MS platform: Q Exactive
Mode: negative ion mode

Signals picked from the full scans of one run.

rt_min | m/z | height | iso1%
2.80 | 132.930 | 7.9e5 | -
2.82 | 83.014 | 9.4e6 | -
2.82 | 223.799 | 6.7e5 | -
2.90 | 83.014 | 9.2e6 | -
2.90 | 121.030 | 7.4e5 | -
2.90 | 132.868 | 6.9e5 | -
2.92 | 194.869 | 3.6e6 | -
2.92 | 196.867 | 3.3e6 | 3
2.92 | 94.981 | 1.8e6 | -
2.92 | 205.833 | 1.1e6 | -
2.92 | 869.188 | 7.8e5 | 36
2.94 | 423.096 | 1.2e7 | 15
2.94 | 422.100 | 3.0e6 | -
2.94 | 214.833 | 1.9e6 | -
2.94 | 205.036 | 1.7e6 | 7
2.94 | 283.802 | 1.6e6 | -
2.94 | 294.766 | 1.5e6 | 2
2.94 | 391.070 | 1.3e6 | 15
2.94 | 223.799 | 1.3e6 | -
2.94 | 383.699 | 9.9e5 | 4
2.94 | 203.835 | 9.6e5 | -
2.94 | 221.801 | 9.5e5 | -
2.94 | 292.768 | 8.5e5 | -
2.94 | 216.831 | 7.7e5 | -
2.94 | 225.796 | 7.1e5 | -
2.97 | 132.930 | 2.9e6 | -
2.97 | 287.798 | 9.1e5 | -
3.04 | 285.800 | 2.1e6 | -
3.04 | 105.936 | 1.5e6 | -
3.04 | 308.797 | 1.3e6 | -
3.04 | 259.046 | 9.7e5 | -
3.04 | 374.733 | 7.8e5 | -
3.04 | 161.046 | 6.9e5 | -
3.09 | 130.931 | 8.6e6 | 2
3.09 | 83.014 | 8.5e6 | -
3.09 | 219.864 | 6.4e6 | 3
3.09 | 116.935 | 3.6e6 | 2
3.09 | 223.861 | 1.3e6 | -
3.12 | 114.936 | 7.7e6 | -
3.12 | 129.020 | 6.6e6 | -
3.17 | 117.019 | 2.4e6 | -
3.17 | 207.866 | 1.4e6 | -
3.17 | 303.766 | 9.8e5 | 6
3.19 | 294.800 | 3.4e6 | -
3.19 | 292.802 | 2.4e6 | -
3.19 | 310.795 | 1.8e6 | -
3.19 | 296.799 | 1.4e6 | -
3.19 | 383.733 | 1.2e6 | 5
3.19 | 312.794 | 8.2e5 | -
3.19 | 71.014 | 8.5e5 | -
3.22 | 89.025 | 3.0e6 | 3
3.22 | 135.030 | 2.1e6 | 5
3.22 | 161.010 | 1.8e6 | 5
3.24 | 379.070 | 1.3e6 | -
3.24 | 223.799 | 1.2e6 | -
3.24 | 385.732 | 8.9e5 | -
3.24 | 221.801 | 8.4e5 | -
3.24 | 312.732 | 7.6e5 | -
3.24 | 134.865 | 6.5e5 | -
3.27 | 203.869 | 7.4e6 | 3
3.27 | 94.981 | 1.9e6 | -
3.27 | 212.835 | 1.6e6 | -
3.27 | 123.902 | 1.1e6 | -
3.27 | 301.768 | 6.5e5 | -
3.32 | 103.004 | 1.2e6 | -
3.32 | 407.065 | 9.0e5 | 16
3.34 | 145.015 | 7.6e6 | -
3.34 | 203.020 | 2.7e6 | 9
3.39 | 129.020 | 9.3e6 | -
3.39 | 363.075 | 1.1e6 | -
3.41 | 117.019 | 1.6e6 | -
3.41 | 103.004 | 1.1e6 | -
3.44 | 132.930 | 3.6e6 | 2
3.46 | 111.009 | 2.0e6 | -
3.49 | 94.981 | 2.0e6 | -
3.71 | 221.801 | 6.7e5 | -
3.73 | 223.799 | 9.6e5 | -
3.74 | 130.023 | 6.7e5 | -
3.79 | 85.030 | 1.2e6 | -
3.81 | 129.020 | 1.1e7 | -
3.81 | 75.009 | 5.1e6 | -
3.81 | 111.009 | 2.3e6 | -
3.81 | 347.027 | 1.3e6 | -
3.81 | 132.868 | 7.4e5 | -
3.84 | 130.931 | 3.2e6 | -
3.89 | 132.930 | 1.7e6 | 2
3.89 | 452.094 | 7.3e5 | -
3.91 | 103.004 | 6.9e6 | -
3.98 | 75.009 | 1.6e7 | -
3.98 | 103.004 | 9.1e6 | -
3.98 | 130.931 | 3.4e6 | -
3.98 | 94.981 | 1.8e6 | -
3.98 | 364.078 | 7.9e5 | -
4.01 | 469.102 | 1.5e7 | 19
4.01 | 178.051 | 1.8e6 | -
4.03 | 468.105 | 3.5e6 | -
4.06 | 177.041 | 7.0e5 | -
4.08 | 75.009 | 2.0e7 | 2
4.08 | 103.004 | 1.1e7 | 3
4.11 | 277.021 | 2.4e6 | 11
